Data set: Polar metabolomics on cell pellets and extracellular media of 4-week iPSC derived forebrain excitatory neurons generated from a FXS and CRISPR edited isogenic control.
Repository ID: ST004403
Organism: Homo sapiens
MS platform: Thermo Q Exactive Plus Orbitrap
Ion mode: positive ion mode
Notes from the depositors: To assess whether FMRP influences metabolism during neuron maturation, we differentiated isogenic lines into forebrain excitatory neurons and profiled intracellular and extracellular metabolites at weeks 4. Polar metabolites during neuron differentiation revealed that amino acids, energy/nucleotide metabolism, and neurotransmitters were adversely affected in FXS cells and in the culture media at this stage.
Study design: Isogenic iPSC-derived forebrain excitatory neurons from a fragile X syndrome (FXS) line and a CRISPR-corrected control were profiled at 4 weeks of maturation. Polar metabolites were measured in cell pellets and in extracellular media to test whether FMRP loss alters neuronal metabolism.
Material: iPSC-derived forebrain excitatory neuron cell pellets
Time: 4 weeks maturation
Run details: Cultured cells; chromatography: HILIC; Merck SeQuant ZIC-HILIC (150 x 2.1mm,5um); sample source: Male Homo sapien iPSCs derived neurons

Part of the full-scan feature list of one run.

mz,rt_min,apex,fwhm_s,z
146.093,8.11,7.1e6,6,1
664.117,8.11,4.0e6,16,1
111.092,8.11,1.9e6,57,-
87.092,8.11,8.2e5,63,-
84.045,8.14,2.1e7,9,1
86.097,8.14,2.2e6,14,-
101.071,8.16,2.0e6,7,-
147.072,8.19,8.0e5,7,-
101.071,8.21,1.6e6,7,-
365.105,8.23,2.4e7,14,1
381.079,8.23,2.9e6,16,1
234.077,8.23,2.8e6,24,1
111.092,8.23,1.8e6,6,-
576.193,8.23,1.4e6,19,1
178.059,8.23,1.4e6,23,-
133.061,8.26,4.7e6,10,1
131.118,8.26,2.6e6,16,1
72.081,8.26,2.1e6,14,-
130.159,8.26,2.0e6,17,-
118.087,8.26,1.3e6,10,-
100.113,8.26,1.1e6,53,-
104.071,8.31,4.2e7,6,-
87.045,8.31,1.2e7,6,1
86.061,8.31,1.2e7,6,-
90.055,8.31,1.0e6,11,-
104.071,8.38,7.2e7,10,1
87.045,8.40,2.2e7,11,1
86.061,8.40,2.1e7,11,1
308.091,8.40,7.6e6,11,1
128.071,8.40,2.9e6,11,1
192.024,8.40,1.1e6,10,-
159.149,8.40,9.6e5,13,1
250.051,8.40,9.4e5,27,-
156.077,8.43,5.7e7,24,1
110.072,8.43,1.4e7,26,1
106.050,8.43,4.8e6,7,-
330.073,8.43,3.0e6,11,1
105.074,8.43,3.0e6,9,1
162.097,8.43,1.7e6,31,-
88.076,8.45,4.8e6,13,-
72.081,8.45,2.4e6,11,-
212.095,8.47,1.7e7,39,1
102.055,8.47,6.3e6,7,1
329.149,8.47,2.9e6,11,1
76.040,8.47,2.7e6,6,-
83.061,8.47,1.9e6,14,1
238.045,8.47,1.3e6,14,-
148.060,8.50,1.1e8,14,1
130.050,8.50,3.5e7,14,-
84.045,8.50,2.1e7,14,1
74.097,8.50,6.4e6,13,-
149.064,8.50,5.9e6,13,1
171.076,8.50,3.6e6,13,-
86.097,8.50,2.7e6,19,-
118.087,8.50,1.5e6,27,1
101.035,8.50,1.3e6,7,-
222.029,8.52,1.2e6,26,-
306.130,8.52,1.1e6,14,1
118.061,8.54,1.3e8,11,1
301.127,8.54,8.7e6,10,1
104.107,8.54,5.4e6,17,-
76.040,8.54,3.0e6,8,-
72.081,8.54,1.8e6,16,-
119.058,8.54,1.5e6,11,-
421.111,8.54,1.1e6,14,-
100.051,8.54,8.8e5,14,-
184.054,8.54,8.3e5,16,-
262.051,8.57,9.2e6,24,-
216.063,8.57,7.4e6,13,1
106.050,8.57,7.2e6,13,1
162.076,8.57,4.6e6,6,-
111.092,8.57,2.1e6,34,-
399.129,8.57,1.1e6,13,1
88.040,8.57,1.1e6,11,-
184.073,8.59,6.5e8,16,1
86.097,8.59,3.3e6,6,1
125.000,8.59,2.7e6,17,-
185.071,8.59,2.4e6,16,-
98.985,8.59,1.3e6,16,-
166.026,8.59,7.7e5,16,-
395.161,8.61,2.0e6,24,1
367.139,8.64,7.3e7,14,1
427.106,8.66,3.9e6,17,1
116.071,8.66,3.0e6,11,-
88.040,8.66,1.9e6,9,-
550.206,8.66,1.4e6,11,1
162.076,8.69,1.6e7,10,1
134.045,8.69,7.8e6,14,1
88.076,8.69,4.2e6,10,-
184.084,8.69,1.6e6,16,-
184.060,8.69,1.1e6,16,-
144.066,8.71,6.1e6,13,1
389.121,8.71,2.4e6,17,1
206.055,8.73,6.7e6,26,1
399.144,8.73,2.6e6,23,-
98.060,8.73,1.2e6,14,-
130.159,8.78,1.6e6,20,-
110.072,8.85,5.8e6,21,-
74.097,8.88,7.8e6,29,-
88.076,8.88,5.3e6,22,-
116.071,8.88,2.4e6,20,-
134.045,8.88,1.9e6,6,-
104.071,8.88,9.9e5,27,1
90.092,8.88,9.2e5,20,-
489.115,8.92,3.2e6,12,1
428.037,8.92,7.6e5,14,1
395.109,8.95,1.3e6,12,1
212.043,8.97,3.4e7,12,1
423.079,8.97,2.7e6,10,1
445.061,8.97,8.8e5,13,1
132.077,9.00,4.6e6,14,1
114.067,9.04,1.1e7,16,1
234.025,9.04,1.1e6,19,-
216.014,9.04,9.8e5,19,1
74.061,9.04,7.8e5,6,-
110.072,9.07,5.4e6,7,-
88.076,9.21,5.0e6,13,-
110.072,9.26,6.6e6,15,-
72.081,9.29,2.1e6,26,-
164.008,9.29,1.4e6,16,-
100.113,9.29,9.7e5,15,-
305.027,9.29,9.7e5,12,1
90.092,9.29,9.3e5,7,-
87.092,9.29,8.8e5,12,-
142.027,9.31,9.4e6,16,1
283.045,9.31,2.4e6,10,1
111.092,9.36,2.1e6,38,-
263.124,9.41,9.3e5,13,1
144.982,9.41,8.3e5,23,-
74.097,9.48,9.2e6,7,1
88.076,9.48,5.6e6,41,-
104.107,9.48,5.5e6,7,1
111.092,9.48,2.2e6,13,-
130.159,9.48,1.5e6,36,-
100.113,9.48,9.3e5,20,-
114.092,9.50,1.4e6,45,-
116.071,9.53,2.2e6,30,-
74.097,9.58,7.7e6,16,-
223.075,9.58,4.2e6,14,1
104.107,9.65,2.8e7,9,1
118.087,9.65,1.1e6,9,-
87.092,9.65,8.3e5,9,-
131.118,9.67,3.6e6,17,1
114.092,9.67,2.2e6,14,1
111.092,9.67,2.0e6,26,-
171.149,9.70,3.6e6,98,-
110.072,9.70,1.9e6,14,-
72.081,9.70,1.9e6,42,-
144.982,9.70,7.7e5,17,1
104.107,9.72,2.8e7,10,1
90.092,9.72,1.2e6,42,-
198.028,9.79,3.3e6,12,1
118.087,9.79,1.0e6,9,-
508.003,9.84,3.3e6,16,1
222.116,9.91,4.2e6,503,-
171.149,9.91,3.6e6,10,-
116.071,9.91,1.8e6,12,-
122.072,9.94,1.5e6,36,1
118.087,9.94,9.4e5,20,-
265.112,9.99,4.1e6,32,1
110.072,9.99,1.7e6,17,-
156.077,10.01,6.3e6,12,-
171.149,10.03,3.5e6,7,-
74.097,10.11,7.5e6,9,-
136.062,10.11,1.7e6,67,1
90.092,10.11,9.4e5,6,-
111.092,10.13,2.0e6,17,-
305.098,10.16,8.1e6,12,1
74.097,10.16,7.5e6,28,-
350.156,10.16,5.9e6,12,1
88.076,10.16,5.7e6,19,-
171.149,10.16,3.9e6,29,-
148.061,10.16,3.0e6,12,1
327.080,10.16,2.5e6,10,1
100.113,10.16,1.0e6,17,-
267.174,10.16,8.7e5,123,1
116.071,10.18,1.9e6,22,-
74.097,10.35,7.6e6,26,-
88.076,10.35,5.5e6,9,-
110.072,10.40,2.2e6,89,-
111.092,10.47,2.0e6,7,-
116.071,10.49,1.8e6,7,-
87.092,10.49,9.8e5,26,-
83.061,10.52,8.6e5,31,-
203.150,10.57,3.2e6,17,1
171.149,10.64,3.7e6,17,-
90.092,10.64,9.9e5,33,-
156.077,10.66,8.6e6,84,-
88.076,10.66,5.7e6,33,-
613.160,10.69,8.1e6,13,1
635.142,10.69,1.6e6,13,1
307.083,10.71,8.2e5,12,2
111.092,10.88,2.0e6,26,-
116.071,10.88,1.8e6,41,-
132.102,10.88,8.4e5,58,-
171.149,10.96,3.6e6,9,-
72.081,11.00,2.0e6,84,-
88.076,11.03,5.8e6,9,-
130.159,11.03,1.6e6,112,-
87.092,11.03,1.1e6,38,-
